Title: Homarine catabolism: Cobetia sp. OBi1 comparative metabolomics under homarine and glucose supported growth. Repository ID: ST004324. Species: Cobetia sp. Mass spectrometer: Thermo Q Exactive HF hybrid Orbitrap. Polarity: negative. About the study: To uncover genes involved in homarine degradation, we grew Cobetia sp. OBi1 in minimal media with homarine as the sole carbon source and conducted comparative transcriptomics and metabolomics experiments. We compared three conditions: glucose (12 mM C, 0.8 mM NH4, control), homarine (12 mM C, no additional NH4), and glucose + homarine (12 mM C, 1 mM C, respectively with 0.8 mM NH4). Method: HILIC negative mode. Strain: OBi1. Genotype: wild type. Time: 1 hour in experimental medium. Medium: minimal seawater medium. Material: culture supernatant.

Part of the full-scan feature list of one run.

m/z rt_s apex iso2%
166.050 473 7.2e4 -
122.975 473 6.0e4 -
209.934 474 3.8e5 -
132.867 474 1.1e5 -
154.087 474 8.6e4 -
238.089 474 8.2e4 -
230.013 475 1.8e5 -
212.928 475 1.4e5 -
235.922 475 9.9e4 -
211.931 476 1.6e5 -
497.173 476 1.6e5 -
336.899 476 1.5e5 -
94.924 476 9.6e4 -
169.834 477 1.8e5 -
111.019 477 1.5e5 -
92.927 477 1.5e5 -
227.158 477 1.0e5 -
168.836 477 7.4e4 -
82.960 477 6.2e4 -
288.910 478 4.1e5 -
136.891 478 1.9e5 -
328.169 478 9.7e4 -
135.894 478 8.6e4 -
258.922 478 7.3e4 -
295.050 479 3.1e5 -
98.966 479 2.5e5 -
246.057 479 1.3e5 -
87.019 479 7.4e4 -
312.909 479 7.1e4 -
66.009 480 1.7e5 -
134.072 480 1.1e5 -
195.906 480 1.0e5 -
170.833 480 9.9e4 -
188.093 480 9.3e4 -
110.043 480 8.1e4 -
80.916 480 5.9e4 -
65.013 481 4.0e5 -
92.024 481 3.4e5 -
364.890 481 1.7e5 -
71.013 482 7.9e4 -
133.059 482 5.3e4 -
167.836 483 1.8e5 -
212.132 483 1.0e5 -
177.981 484 1.6e5 -
127.076 484 9.0e4 -
242.046 484 9.9e4 -
129.055 484 7.0e4 -
312.173 484 6.6e4 -
146.097 484 5.6e4 -
366.887 485 1.1e5 -
61.027 486 9.2e4 -
200.997 486 7.9e4 -
132.029 488 8.1e4 -
149.045 489 3.3e5 -
179.035 489 2.6e5 -
124.121 490 3.5e5 -
311.903 490 8.8e4 -
215.083 490 5.4e4 -
215.093 490 5.4e4 -
141.000 491 2.4e5 -
110.975 491 2.1e5 -
135.044 491 1.1e5 -
122.975 491 6.5e4 -
124.055 492 5.9e4 -
105.045 493 4.2e5 -
82.029 493 3.8e5 -
259.074 493 2.9e5 -
177.078 493 1.4e5 -
90.009 493 1.4e5 -
212.019 493 1.0e5 -
362.919 494 1.1e5 -
227.156 494 7.7e4 -
239.096 494 6.4e4 -
93.044 495 2.0e5 -
141.000 495 2.6e5 -
129.055 495 7.2e4 -
61.001 496 2.7e5 -
114.935 496 7.0e4 -
184.938 496 5.6e4 -
136.012 497 5.6e4 -
88.003 498 4.9e5 -
489.035 498 3.3e5 -
135.029 498 1.3e5 -
61.017 498 7.8e4 -
110.024 499 3.8e5 -
114.935 499 8.6e4 -
150.030 499 6.9e4 -
189.933 501 1.4e5 -
413.053 501 1.3e5 -
117.091 501 1.1e5 -
94.029 501 1.0e5 -
69.008 501 1.0e5 -
80.916 501 6.7e4 -
187.935 502 1.7e5 -
199.007 502 6.9e4 -
239.097 502 6.8e4 -
337.907 503 8.9e4 -
423.037 504 6.6e4 -
129.030 504 5.9e4 -
118.040 505 3.1e5 -
133.051 505 2.9e5 -
184.002 505 1.2e5 -
198.078 505 1.2e5 -
173.046 505 1.1e5 -
190.073 505 9.2e4 -
184.062 505 6.5e4 -
258.922 506 7.5e4 -
114.935 506 7.5e4 -
71.013 506 6.3e4 -
177.991 507 1.4e5 -
132.029 507 1.0e5 -
391.909 507 5.8e4 -
61.001 507 3.3e5 -
177.495 507 2.0e5 -
169.098 507 9.9e4 -
141.937 507 6.0e4 -
364.890 509 5.4e4 -
221.155 510 6.5e4 -
234.933 511 8.2e4 -
326.188 511 6.3e4 -
136.051 512 3.7e5 -
134.972 512 7.2e4 -
148.051 513 2.8e5 -
122.035 513 2.0e5 -
99.019 513 1.5e5 -
283.630 513 7.2e4 -
138.941 513 5.2e4 -
82.029 514 5.0e5 -
68.013 514 4.7e5 -
120.056 514 4.3e5 -
134.035 514 3.0e5 -
111.055 514 2.9e5 -
81.045 514 2.8e5 -
130.040 514 2.8e5 -
150.067 514 2.6e5 -
163.062 514 2.6e5 -
66.009 514 2.6e5 -
138.066 514 2.5e5 -
95.024 514 2.5e5 -
159.067 514 2.1e5 -
110.035 514 2.1e5 -
124.051 514 2.1e5 -
107.024 514 2.0e5 -
147.067 514 1.9e5 -
108.019 514 1.8e5 -
175.062 514 1.8e5 -
114.019 514 1.5e5 -
67.029 514 1.5e5 -
93.008 514 1.4e5 -
69.008 514 1.4e5 -
111.019 514 1.4e5 -
134.072 514 1.3e5 -
121.040 514 1.2e5 -
108.056 514 1.2e5 -
96.056 514 1.1e5 -
116.025 514 9.3e4 -
170.996 514 8.5e4 -
160.051 514 7.5e4 -
114.935 514 6.0e4 -
144.056 515 1.9e5 -
90.009 515 1.4e5 -
146.072 515 1.2e5 -
125.035 515 1.1e5 -
185.082 515 1.0e5 -
172.007 515 7.4e4 -
184.063 515 6.0e4 -
412.059 516 1.8e5 -
116.034 516 5.4e4 -
129.018 517 2.8e5 -
186.078 517 2.3e5 -
202.073 517 9.6e4 -
133.059 517 8.2e4 -
227.148 517 7.9e4 -
165.078 517 7.1e4 -
293.892 517 7.1e4 -
123.019 517 6.9e4 -
127.050 517 6.6e4 -
256.026 517 6.5e4 -
114.935 518 9.5e4 -
94.029 518 9.4e4 -
94.993 518 8.2e4 -
177.981 519 4.0e5 -
121.051 519 3.7e5 -
171.067 519 3.3e5 -
123.055 519 3.0e5 -
131.035 519 2.9e5 -
141.000 519 2.6e5 -
157.051 519 2.4e5 -
205.997 519 2.2e5 -
122.035 519 2.2e5 -
198.078 519 1.7e5 -
96.008 519 1.1e5 -
233.114 519 1.0e5 -
61.017 519 9.7e4 -
161.083 519 9.0e4 -
119.061 519 6.9e4 -
210.079 519 6.5e4 -
123.984 519 5.5e4 -
159.011 519 5.1e4 -
129.018 520 4.8e5 -
154.087 521 6.8e4 -
239.095 521 5.2e4 -
87.019 523 8.9e4 -
129.055 523 7.6e4 -
391.909 523 6.7e4 -
491.033 524 5.1e4 -
227.151 525 1.2e5 -
188.093 525 5.2e4 -
341.023 526 1.7e5 -
253.087 526 1.6e5 -
137.986 526 7.2e4 -
93.017 526 7.1e4 -
85.028 527 2.7e5 -
100.039 527 1.1e5 -
490.036 527 7.6e4 -
123.901 527 7.2e4 -
170.996 527 7.2e4 -
326.188 527 6.3e4 -
203.093 527 6.1e4 -
69.008 527 5.8e4 -
100.003 527 5.4e4 -
124.028 527 5.4e4 -
108.019 528 7.3e4 -
337.907 529 9.6e4 -
114.935 529 8.2e4 -
190.991 530 3.1e5 -
239.140 531 8.5e4 -
336.899 531 8.0e4 -
164.035 531 7.2e4 -
136.942 531 5.4e4 -
190.014 531 4.0e5 -
61.001 531 3.6e5 -
146.024 531 2.0e5 -
283.630 531 8.4e4 -
138.067 533 1.4e5 -
154.087 533 8.9e4 -
239.096 533 5.1e4 -
61.027 534 9.6e4 -
195.016 534 8.4e4 -
370.870 535 9.2e4 -
299.067 535 6.9e4 -
63.961 535 6.3e4 -
200.986 536 1.5e5 -
168.050 536 1.1e5 -
165.078 536 5.3e4 -
68.013 537 4.1e5 -
116.006 537 1.5e5 -
114.935 537 6.3e4 -
229.029 538 9.1e4 -
117.091 538 8.6e4 -
158.016 538 6.6e4 -
403.979 539 3.2e5 -
78.966 539 2.0e5 -
135.035 539 6.9e4 -
159.077 540 3.8e5 -
481.956 540 1.8e5 -
227.146 540 9.4e4 -
61.017 540 6.0e4 -
111.019 541 1.1e5 -
162.019 541 1.0e5 -
251.995 541 8.2e4 -
190.073 541 7.9e4 -
152.046 541 5.2e4 -
121.099 542 1.8e5 -
61.027 542 1.0e5 -
567.013 542 5.9e4 -
221.154 543 7.3e4 -
124.047 543 5.1e4 -
184.991 544 8.2e4 -
134.072 544 6.9e4 -
129.055 545 8.9e4 -
214.080 546 4.9e5 -
206.163 546 8.9e4 -
288.910 546 8.4e4 -
202.499 546 7.0e4 -
164.035 546 6.3e4 -
133.991 547 5.7e4 -
108.045 548 1.1e5 -
269.942 548 1.0e5 -
347.919 548 8.0e4 -
124.024 548 5.8e4 -
168.050 550 9.4e4 -
108.019 550 9.1e4 -
63.961 550 5.4e4 -
136.936 551 6.3e4 -
79.956 551 6.2e4 -
152.035 552 1.1e5 -
207.030 552 7.1e4 -
123.979 553 5.4e4 -
173.082 554 2.6e5 -
497.173 554 9.5e4 -
67.029 554 8.3e4 -
169.098 554 5.7e4 -
93.008 555 9.0e4 -
332.885 555 5.7e4 -
130.040 555 3.5e5 -
118.040 555 3.0e5 -
157.051 555 3.0e5 -
90.009 555 1.2e5 -
187.062 555 1.2e5 -
61.017 555 1.1e5 -
173.046 555 1.0e5 -
198.078 555 1.0e5 -
225.089 555 9.3e4 -
146.035 555 6.1e4 -
135.056 555 6.1e4 -
179.997 556 9.9e4 -
283.630 556 7.4e4 -
216.089 556 5.9e4 -
139.975 556 5.4e4 -
157.011 557 1.1e5 -
200.997 558 7.2e4 -
158.016 558 7.2e4 -
122.967 558 5.4e4 -
490.037 559 7.3e4 -
195.906 560 1.4e5 -
129.030 560 8.1e4 -
172.007 560 7.6e4 -
100.003 560 7.4e4 -
114.935 563 7.7e4 -
181.059 566 1.1e5 -
401.148 566 7.1e4 -
305.124 566 1.2e5 -
63.961 566 8.2e4 -
168.050 566 6.9e4 -
152.046 566 6.0e4 -
159.011 566 5.9e4 -
315.033 567 1.5e5 -
96.008 567 9.9e4 -
100.039 567 9.0e4 -
109.941 567 7.2e4 -
201.077 567 6.9e4 -
82.960 567 6.4e4 -
227.142 568 1.1e5 -
221.024 569 3.2e5 -
141.000 569 2.9e5 -
172.062 569 1.3e5 -
146.035 569 1.1e5 -
212.132 569 9.6e4 -
135.044 569 8.8e4 -
160.051 569 8.3e4 -
217.120 569 6.3e4 -
145.051 570 4.2e5 -
131.036 570 3.1e5 -
379.976 570 1.6e5 -
130.027 570 1.3e5 -
79.956 570 1.2e5 -
292.089 570 9.3e4 -
108.039 570 6.7e4 -
100.003 570 6.0e4 -
82.029 571 3.4e5 -
68.013 571 3.2e5 -
163.062 571 2.9e5 -
215.010 571 1.9e5 -
138.067 571 1.5e5 -
111.019 571 9.7e4 -
225.089 571 8.1e4 -
301.998 572 2.6e5 -
61.027 572 9.2e4 -
169.098 572 7.5e4 -
185.083 572 5.6e4 -
187.062 573 1.4e5 -
337.907 573 8.1e4 -
155.009 574 9.4e4 -
246.016 575 4.6e5 -
127.025 575 1.0e5 -
154.087 575 7.7e4 -
221.155 575 5.1e4 -
158.016 576 7.5e4 -
87.019 578 1.3e5 -
107.037 578 6.7e4 -
152.035 578 6.3e4 -
118.050 578 5.9e4 -
388.114 579 9.2e4 -
200.997 579 8.1e4 -
490.036 579 9.1e4 -
215.083 579 5.9e4 -
131.035 580 4.9e5 -
171.067 580 4.7e5 -
121.051 580 4.5e5 -
157.051 580 4.1e5 -
118.040 580 3.6e5 -
186.078 580 3.0e5 -
159.067 580 3.0e5 -
122.035 580 2.7e5 -
173.083 580 1.4e5 -
203.093 580 1.2e5 -
128.034 580 8.5e4 -
135.035 580 7.0e4 -
109.941 580 5.5e4 -
134.972 581 7.5e4 -
122.967 582 6.2e4 -
129.055 584 7.0e4 -
139.937 584 5.7e4 -
171.067 586 4.6e5 -
130.040 586 4.4e5 -
120.056 586 4.2e5 -
148.051 586 4.1e5 -
163.062 586 4.1e5 -
136.051 586 3.8e5 -
